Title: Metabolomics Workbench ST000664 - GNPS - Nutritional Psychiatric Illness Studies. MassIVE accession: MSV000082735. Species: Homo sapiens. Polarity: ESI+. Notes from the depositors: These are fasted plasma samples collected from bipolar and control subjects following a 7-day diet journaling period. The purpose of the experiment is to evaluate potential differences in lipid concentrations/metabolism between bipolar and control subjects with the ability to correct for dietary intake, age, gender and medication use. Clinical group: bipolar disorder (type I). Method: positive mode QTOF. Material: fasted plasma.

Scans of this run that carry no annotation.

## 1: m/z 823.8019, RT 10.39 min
239.2374(2), 521.4534(4), 522.4579(6), 523.4706(56), 524.4742(85), 549.4862(61), 550.4892(100), 551.5020(12), 552.5056(25), 577.5174(38), 578.5206(81), 606.5510(5), 806.7261(5), 821.1061(3)

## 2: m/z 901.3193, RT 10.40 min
577.5142(17), 578.5203(54), 579.5258(56), 596.8575(42), 597.8618(20), 600.5062(27), 601.5132(73), 602.5209(36), 603.5299(34), 604.5314(20), 612.8839(22), 627.5241(21), 883.7648(28), 901.3166(100)

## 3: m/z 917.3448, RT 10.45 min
59.0635(1), 610.9012(3), 611.8788(22), 612.8826(100), 613.8891(75), 614.8950(15), 615.8964(1), 914.3984(3), 917.3411(79)

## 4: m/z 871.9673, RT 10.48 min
250.2518(15), 572.5728(100), 573.4933(15), 574.5901(13), 575.4959(31), 575.5147(17), 576.4990(14), 598.5944(9), 599.5144(10), 600.5106(13), 600.6077(12), 813.6766(10), 854.7240(11), 854.8458(11)

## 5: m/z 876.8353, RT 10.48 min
264.2409(4), 575.5016(36), 576.5053(83), 577.5093(100), 578.5198(79), 579.5229(80), 601.5179(32), 602.5206(86), 603.5237(98), 604.5369(12), 605.5389(14), 841.7546(6), 859.7634(33), 873.9690(6)

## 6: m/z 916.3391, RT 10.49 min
59.0635(3), 601.5120(1), 609.8911(2), 610.8732(17), 611.8770(97), 612.8835(91), 613.8900(52), 614.8943(7), 913.3780(3), 916.3338(100)

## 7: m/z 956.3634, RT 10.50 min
59.0633(7), 100.1128(2), 654.5698(1), 956.3559(100)

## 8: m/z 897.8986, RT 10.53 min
537.4866(48), 551.5002(18), 563.5017(31), 575.5069(27), 576.5106(18), 577.5164(22), 598.4911(31), 598.5858(59), 599.5161(17), 600.5081(28), 600.6074(100), 862.8036(20), 880.7450(20), 880.8539(28)

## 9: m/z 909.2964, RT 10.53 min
604.8370(13), 605.8381(18), 606.8463(18), 607.8523(14), 608.8560(14), 609.8625(10), 610.8713(7), 611.8745(4), 613.8932(2), 625.5234(3), 627.5286(2), 891.9022(2), 905.7521(23), 909.2938(100)

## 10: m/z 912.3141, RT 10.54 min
264.2692(1), 591.5353(3), 606.8405(1), 607.8536(22), 608.8613(26), 609.8672(23), 610.8704(19), 611.8793(12), 612.8837(6), 613.8917(3), 614.6215(2), 894.8643(8), 895.7719(1), 912.3153(100)

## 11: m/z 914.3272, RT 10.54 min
601.5186(1), 608.8579(4), 609.8658(36), 610.8725(40), 611.8784(30), 612.8840(17), 613.8892(8), 614.8966(1), 615.5323(1), 615.6312(1), 617.5468(1), 895.8621(3), 896.8748(1), 914.3255(100)

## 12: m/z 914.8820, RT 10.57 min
589.5120(20), 591.5338(11), 601.5151(72), 603.5316(13), 610.8687(50), 611.8766(53), 612.8820(28), 615.5311(100), 617.5469(85), 627.5327(20), 632.6295(18), 634.6417(21), 896.8710(32), 897.7841(33)

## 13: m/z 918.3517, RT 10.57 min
611.8812(1), 612.8833(15), 613.8879(97), 614.8934(15), 918.3467(100)

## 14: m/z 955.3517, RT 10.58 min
59.0629(10), 122.0803(9), 577.5126(9), 604.5328(10), 605.5375(12), 654.5500(22), 655.5521(21), 656.5583(12), 681.5704(12), 761.5821(11), 931.7560(9), 937.7965(14), 938.8100(15), 955.3452(100)

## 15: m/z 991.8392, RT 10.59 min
59.0627(4), 551.4938(2), 551.5416(1), 577.5125(9), 603.5352(2), 856.7516(2), 871.7083(1), 906.7555(3), 906.7913(2), 931.7256(67), 932.6876(4), 932.7338(7), 974.8270(2), 991.8381(100)

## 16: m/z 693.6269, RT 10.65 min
135.1182(2), 147.1160(2), 148.1201(2), 161.1337(3), 162.1362(3), 243.2130(2), 244.2151(2), 289.2816(2), 369.3501(29), 370.3551(86), 371.3587(100), 372.3617(41), 676.5974(4), 693.6272(47)

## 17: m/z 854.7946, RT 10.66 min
549.4864(3), 551.5021(15), 552.5059(4), 553.5052(10), 554.5117(17), 555.5143(7), 577.5173(15), 578.5249(6), 579.5256(18), 580.5253(22), 581.5276(15), 605.5540(2), 796.6125(2), 854.7948(100)

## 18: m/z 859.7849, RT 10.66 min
265.2513(6), 562.5254(18), 563.5391(10), 564.5430(8), 575.4977(5), 577.5165(100), 579.5339(9), 585.5249(7), 586.5325(6), 600.5310(7), 603.5308(43), 841.7618(7), 842.7703(13), 855.7465(24)

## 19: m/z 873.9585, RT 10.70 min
369.3507(49), 574.4873(19), 574.5934(100), 575.5032(44), 576.5070(62), 577.5197(11), 578.5140(15), 599.4956(11), 600.5103(27), 601.5138(21), 603.5302(12), 815.7051(26), 856.7271(14), 856.8443(38)

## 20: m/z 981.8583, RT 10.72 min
59.0624(1), 122.0817(8), 184.0735(3), 184.0823(1), 577.5020(1), 786.6039(1), 787.5641(3), 787.6094(28), 787.6459(18), 896.7819(2), 921.6108(1), 963.8961(4), 964.8934(5), 981.8497(100)

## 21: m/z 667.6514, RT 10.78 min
135.1173(2), 147.1173(4), 149.1328(2), 161.1330(4), 175.1483(2), 215.1796(2), 233.2265(2), 243.2106(3), 244.2142(2), 257.2268(2), 259.2422(2), 287.2738(2), 369.3511(76), 370.3546(100)

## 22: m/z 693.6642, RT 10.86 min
135.1161(2), 147.1163(3), 161.1316(3), 175.1472(2), 215.1796(1), 233.2261(1), 243.2109(2), 244.2142(1), 257.2270(1), 259.2420(1), 287.2729(1), 369.3518(79), 370.3553(100), 676.6071(1)

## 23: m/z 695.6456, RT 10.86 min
147.1157(3), 148.1205(3), 149.1303(4), 189.1663(2), 245.2164(2), 275.2662(3), 287.2726(2), 327.2242(3), 369.3510(30), 370.3541(94), 371.3580(100), 372.3620(41), 580.5353(88), 695.6431(93)

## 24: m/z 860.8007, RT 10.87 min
551.5037(3), 561.5223(24), 563.5394(51), 565.5519(8), 575.4924(5), 575.5167(5), 577.5156(3), 579.5333(6), 587.5396(52), 589.5537(8), 601.5186(8), 603.5316(5), 843.7793(18), 860.7919(100)

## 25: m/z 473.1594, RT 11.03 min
116.9679(14), 134.9790(3), 152.9894(1), 195.0355(68), 237.0829(100), 279.0928(8), 473.1577(18)

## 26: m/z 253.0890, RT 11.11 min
59.0636(43), 88.9379(2), 114.9525(4), 116.9684(68), 134.9793(7), 152.9887(3), 193.0053(1), 195.0369(100), 253.0912(10)

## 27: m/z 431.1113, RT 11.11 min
116.9678(15), 134.9764(2), 152.9930(1), 195.0359(65), 237.0835(100), 431.1109(9)

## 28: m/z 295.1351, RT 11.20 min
59.0633(2), 88.9366(1), 114.9533(1), 116.9679(54), 134.9773(7), 152.9896(3), 195.0357(95), 196.0426(1), 237.0835(100), 295.1375(5)

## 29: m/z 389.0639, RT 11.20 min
116.9677(26), 134.9781(4), 152.9875(2), 195.0359(100), 329.0054(1), 371.0531(22), 389.0631(9)

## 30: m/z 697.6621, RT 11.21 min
59.0624(38), 135.1137(2), 147.1203(2), 161.1324(2), 176.1509(2), 203.1830(2), 257.2151(2), 289.2995(2), 397.3825(40), 398.3851(60), 580.5259(7), 582.5352(6), 679.4166(2), 697.6643(100)

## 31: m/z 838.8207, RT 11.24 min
537.5190(16), 551.5013(11), 565.5511(100), 579.5368(7), 593.5833(3), 621.6129(2), 773.5322(1), 778.6089(3), 779.6176(2), 821.7938(10)

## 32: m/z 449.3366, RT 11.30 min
59.0624(95), 116.9673(5), 195.0368(18), 196.0450(3), 197.0438(3), 253.0900(4), 255.0006(4), 255.0919(5), 368.3456(2), 369.2854(2), 386.3415(3), 431.3053(2), 443.9445(2), 449.3358(100)

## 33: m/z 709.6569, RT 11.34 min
59.0636(75), 60.0581(3), 133.0856(11), 177.1114(12), 195.0408(19), 411.0410(11), 691.6573(9), 691.6889(14), 691.7316(9), 700.9305(32), 709.6670(100)

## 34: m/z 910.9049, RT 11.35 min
607.5641(28), 608.5679(93), 609.5714(100), 636.5947(1), 637.6034(1)

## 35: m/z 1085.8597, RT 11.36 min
116.9691(4), 195.0363(83), 786.7537(6), 786.7886(3), 915.8410(1), 1069.0278(16), 1085.8663(100)

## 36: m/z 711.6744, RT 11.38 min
59.0621(47), 59.0896(1), 60.0607(1), 369.3473(3), 478.9390(1), 528.4578(3), 693.6521(1), 693.6967(1), 694.4069(2), 711.6778(100)

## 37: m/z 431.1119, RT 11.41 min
116.9686(15), 134.9801(3), 152.9916(1), 166.0955(1), 195.0361(67), 237.0835(100), 431.1164(10)

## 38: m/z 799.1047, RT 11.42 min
217.0184(49), 393.0367(3), 411.0468(100), 587.0667(4), 605.0776(32), 781.0950(1), 799.1053(17)

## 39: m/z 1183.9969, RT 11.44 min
165.0905(1), 369.3538(1), 429.3731(77), 430.3802(2), 445.3665(25), 487.4213(1), 488.4413(1), 503.4225(2), 504.4313(1), 1183.9899(100)

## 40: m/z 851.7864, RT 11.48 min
550.4995(5), 551.5093(8), 552.5029(15), 563.5088(3), 577.5057(6), 577.5250(10), 578.5197(39), 792.6071(3), 800.6432(4), 816.6659(6), 816.6963(4), 818.6507(4), 834.7485(4), 851.7841(100)

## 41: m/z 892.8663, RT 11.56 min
369.3546(4), 563.5377(4), 575.3785(3), 577.5119(8), 591.5715(20), 593.5829(54), 605.5474(5), 619.5989(55), 621.6193(9), 647.6322(9), 827.6572(7), 857.7030(9), 875.8378(16), 892.8594(100)

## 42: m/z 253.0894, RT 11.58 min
59.0633(40), 88.9375(3), 114.9530(3), 116.9684(68), 134.9788(6), 152.9892(3), 193.0041(1), 195.0366(100), 253.0895(11)

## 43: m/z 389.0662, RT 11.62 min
116.9681(27), 134.9789(4), 152.9886(2), 195.0360(100), 329.0083(2), 371.0533(20), 389.0654(7)

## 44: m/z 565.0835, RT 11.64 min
116.9683(2), 195.0356(20), 252.9483(1), 268.9535(3), 310.9967(4), 329.0062(11), 353.0447(3), 371.0531(100), 371.1597(1), 529.8898(1), 565.0812(9)

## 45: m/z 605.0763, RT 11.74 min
217.0180(100), 393.0448(1), 411.0472(89), 587.0627(1), 605.0716(11)

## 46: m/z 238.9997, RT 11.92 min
59.0525(9), 88.9354(4), 105.0339(24), 114.9510(6), 116.9685(55), 117.9719(15), 152.8892(5), 161.1312(4), 163.0750(41), 180.9817(9), 196.0403(18), 197.0404(43), 221.1456(4), 239.0000(100)

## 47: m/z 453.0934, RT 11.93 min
217.0180(30), 217.1073(1), 259.0650(100), 277.0749(1), 335.0546(1), 371.1753(1), 453.0933(31)

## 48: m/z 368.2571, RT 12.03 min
59.0629(3), 100.1117(2), 101.0609(2), 102.0906(2), 149.0234(4), 195.0349(8), 307.9777(13), 308.0013(3), 333.2064(6), 333.2781(7), 351.2072(2), 351.2276(5), 351.2499(3), 368.2592(100)

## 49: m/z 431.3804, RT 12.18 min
116.9678(15), 134.9782(3), 152.9880(1), 165.0905(1), 166.0943(1), 195.0357(70), 237.0828(100), 431.3787(15)

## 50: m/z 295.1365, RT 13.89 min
59.0629(1), 114.9523(1), 116.9683(53), 134.9786(6), 152.9895(2), 195.0363(96), 237.0834(100), 295.1369(4)

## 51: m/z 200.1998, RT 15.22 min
54.9880(5), 56.9676(2), 71.9536(5), 72.0464(1), 74.0617(1), 86.0982(1), 98.9761(100), 99.9779(1), 114.0916(5), 116.9862(3), 140.0016(16), 158.9976(9), 159.0322(8), 200.2012(58)

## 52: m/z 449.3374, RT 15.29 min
59.0627(91), 116.9670(3), 195.0350(8), 196.0387(2), 197.0409(3), 253.0904(2), 254.0973(2), 254.9743(2), 254.9950(2), 255.0930(2), 272.9711(2), 389.0287(2), 391.0667(1), 449.3380(100)

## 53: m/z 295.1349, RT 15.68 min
59.0627(1), 114.9522(1), 116.9680(53), 134.9785(6), 152.9890(2), 195.0359(97), 237.0832(100), 295.1364(4)

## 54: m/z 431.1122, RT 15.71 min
116.9677(15), 134.9789(3), 152.9892(2), 195.0356(71), 237.0831(100), 431.1106(10)

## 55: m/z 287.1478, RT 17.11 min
59.0625(36), 104.9931(15), 113.0601(75), 116.9685(35), 166.9880(11), 182.9688(15), 193.0038(11), 226.9698(12), 227.0452(37), 252.2049(18), 270.2139(14), 270.2296(11), 270.2737(28), 287.1459(100)

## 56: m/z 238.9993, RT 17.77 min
59.0517(2), 77.0387(3), 98.9768(4), 105.0340(10), 116.9672(17), 117.9685(5), 163.0740(16), 180.9790(17), 196.0366(4), 197.0388(14), 209.0998(2), 221.0529(2), 224.1292(2), 238.9994(100)

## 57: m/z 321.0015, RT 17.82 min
59.0642(2), 98.9763(5), 104.9924(2), 157.0285(6), 200.9723(15), 217.0172(4), 218.9812(4), 238.9998(100), 240.9851(3), 242.9759(4), 260.9571(11), 261.0302(2), 262.9851(4), 321.0030(37)
